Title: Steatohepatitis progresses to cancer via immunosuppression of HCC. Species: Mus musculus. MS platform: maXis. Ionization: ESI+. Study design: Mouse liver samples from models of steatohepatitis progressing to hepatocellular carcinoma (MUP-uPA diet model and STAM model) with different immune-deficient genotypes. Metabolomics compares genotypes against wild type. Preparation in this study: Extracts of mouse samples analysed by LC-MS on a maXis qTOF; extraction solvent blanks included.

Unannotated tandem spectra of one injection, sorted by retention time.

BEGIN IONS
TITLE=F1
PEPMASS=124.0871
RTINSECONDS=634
122.9663 3
123.0237 4
123.0888 21
123.1162 5
123.9584 6
124.0372 15
124.0873 100
END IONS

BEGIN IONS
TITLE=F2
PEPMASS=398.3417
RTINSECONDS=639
88.1122 37
93.0708 32
107.0878 18
109.1022 20
134.1040 23
144.0877 15
145.1045 22
147.1218 14
170.1542 19
184.0749 15
213.1644 17
222.1821 16
239.1821 15
311.2446 17
322.2905 17
365.3425 15
396.3746 15
398.3391 100
END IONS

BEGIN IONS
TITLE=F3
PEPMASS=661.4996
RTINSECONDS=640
105.0332 2
109.1015 3
202.1200 2
295.1852 4
337.2375 13
338.2440 2
348.2609 2
365.2619 2
522.4890 3
623.5265 2
643.3636 2
645.5099 2
658.4772 6
658.5275 3
659.3548 2
659.4285 6
659.4752 8
661.4989 100
END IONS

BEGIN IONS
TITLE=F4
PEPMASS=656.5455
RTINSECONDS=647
121.1011 7
149.1323 6
173.1200 5
223.1741 6
261.2201 19
279.2337 36
280.2344 8
281.2357 5
297.2439 25
307.2602 13
315.2537 24
316.2520 6
325.2761 23
337.2364 100
347.2579 27
362.2980 5
653.4009 6
653.4454 6
END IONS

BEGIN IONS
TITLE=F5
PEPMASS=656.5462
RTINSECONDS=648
95.0865 8
121.1032 5
123.1131 5
261.2201 9
279.2329 27
297.2426 34
307.2630 6
315.2554 29
325.2751 28
337.2347 100
338.2307 6
347.2558 27
361.2344 9
383.2550 5
593.4816 6
621.5159 4
653.4498 8
654.4142 7
END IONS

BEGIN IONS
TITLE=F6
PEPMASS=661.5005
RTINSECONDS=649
295.1921 1
337.2358 36
338.2365 7
339.2425 1
347.2558 11
348.2587 2
355.2635 1
658.4721 3
659.4922 3
661.5008 100
END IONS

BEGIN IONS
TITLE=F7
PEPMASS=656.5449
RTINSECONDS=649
95.0842 5
123.1192 5
155.1110 5
165.1635 4
261.2218 10
279.2325 12
297.2430 18
307.2596 9
315.2543 14
316.2535 6
325.2750 17
337.1921 5
337.2357 100
338.2389 7
347.2552 21
639.5291 5
653.4423 12
654.4597 6
END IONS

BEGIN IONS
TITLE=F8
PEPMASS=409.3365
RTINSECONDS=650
147.1124 20
149.1341 12
151.0746 22
163.1506 20
165.0983 11
173.1260 16
175.1460 15
191.1046 24
203.1763 11
243.2045 11
259.2120 11
285.2717 12
299.2780 13
371.2230 12
391.3210 23
392.2296 11
407.3653 15
409.3311 100
END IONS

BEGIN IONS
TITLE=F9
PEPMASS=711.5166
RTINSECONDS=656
115.0744 4
148.1222 5
184.0704 6
204.0823 4
234.1287 4
289.1243 4
321.2438 4
392.3294 4
444.1664 5
469.9290 4
663.5010 4
677.4003 4
704.7879 4
706.8378 4
707.4993 5
708.4935 4
709.5090 6
711.5194 100
END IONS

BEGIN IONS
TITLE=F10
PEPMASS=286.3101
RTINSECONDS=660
151.0739 9
222.8742 5
228.0605 6
284.2854 7
286.3082 100
END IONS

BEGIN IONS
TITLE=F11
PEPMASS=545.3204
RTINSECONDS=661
85.1021 2
86.1042 2
117.0741 3
137.0610 4
151.0790 2
164.0551 2
165.0950 4
197.0852 2
258.1616 2
372.2324 2
417.3677 3
476.2078 3
500.4557 2
542.3979 3
542.5182 2
543.3875 5
543.4318 5
545.3250 100
END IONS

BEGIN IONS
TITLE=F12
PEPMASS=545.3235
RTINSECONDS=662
124.0414 2
137.0624 7
144.0941 2
155.0825 2
165.0908 2
201.1062 3
205.0639 3
225.0906 2
298.2303 3
349.0201 2
354.2068 3
486.2601 2
534.3435 2
542.3909 6
542.4811 2
543.3846 10
543.4290 8
545.3247 100
END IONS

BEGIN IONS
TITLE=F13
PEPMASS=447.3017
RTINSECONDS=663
165.0967 11
183.0485 7
191.1095 8
202.1257 14
203.1196 6
216.1392 9
230.1486 30
231.1501 21
389.2242 15
403.2545 7
415.2487 6
427.3585 14
428.3650 7
431.2636 6
445.2744 21
445.3310 12
445.3557 12
447.2999 100
END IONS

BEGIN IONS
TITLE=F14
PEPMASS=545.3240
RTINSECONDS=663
114.0593 9
116.0694 8
123.1197 6
137.0637 30
165.0915 25
175.1112 8
179.1345 8
191.0671 6
197.0831 8
254.1397 7
302.1791 6
417.3755 20
472.2708 8
542.3869 13
542.9908 8
543.4235 76
543.5038 10
545.3246 100
END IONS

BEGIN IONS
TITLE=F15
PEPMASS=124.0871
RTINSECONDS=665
84.0418 8
124.0863 100
END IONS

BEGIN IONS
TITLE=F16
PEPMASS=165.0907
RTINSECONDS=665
83.0574 4
107.0592 6
109.1051 4
120.0809 9
125.9843 4
137.0952 13
145.9801 9
149.1358 7
165.0915 100
END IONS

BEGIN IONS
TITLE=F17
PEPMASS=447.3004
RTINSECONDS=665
165.0901 83
166.0902 14
183.0428 14
187.1056 11
205.1223 15
216.1284 13
230.1533 29
231.1474 9
376.2357 9
389.2231 22
427.3506 9
428.3633 51
430.2453 9
430.3747 13
431.2597 10
445.3277 8
445.4111 8
447.2997 100
END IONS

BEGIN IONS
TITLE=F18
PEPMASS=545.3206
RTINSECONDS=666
103.0600 8
114.0657 17
116.0660 8
137.0645 20
162.0700 8
165.0901 10
203.1061 7
251.0850 7
271.1153 7
321.2794 7
416.8019 8
417.3713 26
430.3735 8
507.4370 7
542.3651 8
542.4411 13
543.4229 14
545.3273 100
END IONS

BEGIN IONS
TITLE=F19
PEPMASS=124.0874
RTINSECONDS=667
123.0561 8
123.0905 25
123.9691 8
124.0394 29
124.0635 3
124.0877 100
END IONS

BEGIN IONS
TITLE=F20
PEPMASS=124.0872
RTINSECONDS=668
95.0480 2
124.0869 100
END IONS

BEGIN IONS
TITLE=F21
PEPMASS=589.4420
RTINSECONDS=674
159.1184 5
239.1709 4
259.2049 5
288.1464 6
299.1400 10
300.1432 5
301.1537 42
301.2118 6
302.1586 11
303.2256 5
337.2321 11
550.5148 5
586.4260 8
587.2693 5
587.3853 11
587.4282 23
587.4885 7
589.4436 100
END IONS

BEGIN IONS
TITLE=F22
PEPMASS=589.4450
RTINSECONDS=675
215.1605 5
216.1433 5
246.1182 4
273.1638 8
299.1387 20
301.1563 54
302.1537 11
333.2007 5
337.2381 5
445.0607 5
458.7534 4
495.3705 4
572.4998 7
586.4372 4
586.5166 5
587.3791 8
587.4194 16
589.4449 100
END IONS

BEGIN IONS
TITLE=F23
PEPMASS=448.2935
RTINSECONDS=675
165.0924 100
166.0967 17
177.0915 9
183.0405 7
187.0269 9
188.0466 17
202.1270 15
216.1303 8
245.1711 7
389.1701 7
389.2097 12
390.2263 9
391.2430 9
393.3363 7
428.3633 12
431.3884 10
446.3769 21
448.2925 84
END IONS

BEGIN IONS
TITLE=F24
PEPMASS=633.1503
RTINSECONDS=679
223.0627 3
225.0433 3
287.0164 2
301.0523 2
355.0688 4
357.0700 4
372.1013 3
373.0938 6
494.4864 3
495.4890 4
630.4243 4
630.4537 4
630.4897 4
630.5723 2
631.4075 4
631.4457 3
631.4739 3
633.1505 100
END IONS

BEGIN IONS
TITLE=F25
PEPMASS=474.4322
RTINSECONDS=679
78.0468 6
137.0618 13
151.0711 7
163.0774 13
165.0623 6
165.0931 11
224.1722 7
243.1591 7
258.1857 100
259.1900 18
415.3617 7
423.3323 8
457.4009 14
458.4126 16
471.3444 9
472.2763 7
472.3547 7
474.4301 70
END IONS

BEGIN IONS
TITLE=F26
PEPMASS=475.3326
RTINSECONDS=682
163.0779 6
165.0929 5
177.0919 6
215.1285 4
215.1541 3
228.1380 6
229.1458 3
240.0940 3
242.1601 4
243.1626 3
258.1846 100
259.1893 17
260.1971 6
417.3743 3
457.4050 12
458.4057 4
473.3548 3
473.3813 5
END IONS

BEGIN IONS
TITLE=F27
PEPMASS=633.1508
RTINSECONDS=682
216.1350 3
223.0623 3
224.0637 4
225.0455 6
267.1839 2
357.0645 5
371.1028 4
372.1039 7
373.1097 5
374.1023 4
375.0846 3
447.1158 2
494.4954 3
630.4407 4
630.5089 2
631.4222 4
631.4652 8
633.1509 100
END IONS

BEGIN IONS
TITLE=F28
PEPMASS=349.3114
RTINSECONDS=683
88.1117 24
95.0581 4
95.0849 7
111.0466 10
130.1257 6
151.0373 5
152.1163 4
184.1687 4
197.0463 4
209.8822 5
212.2078 5
218.1418 5
307.1708 5
311.3065 6
316.1095 8
327.1674 10
347.2491 7
349.3118 100
END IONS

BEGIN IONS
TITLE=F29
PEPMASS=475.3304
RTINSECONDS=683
163.0773 19
165.0875 6
177.0891 17
198.1264 5
213.1506 6
215.1319 13
228.1343 12
241.1597 5
258.1850 100
259.1879 35
415.3585 9
445.4055 6
457.4012 7
458.4052 7
473.3090 6
473.3421 6
473.4314 5
475.3337 16
END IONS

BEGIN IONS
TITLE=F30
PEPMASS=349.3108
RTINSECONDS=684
88.1128 69
99.0425 72
111.0456 97
124.0479 86
145.0527 90
147.1180 59
149.0711 90
156.1414 55
182.0438 72
187.1006 55
239.1541 90
239.1793 76
296.2862 66
312.9036 86
316.0929 100
347.1194 59
347.2138 86
347.2415 66
END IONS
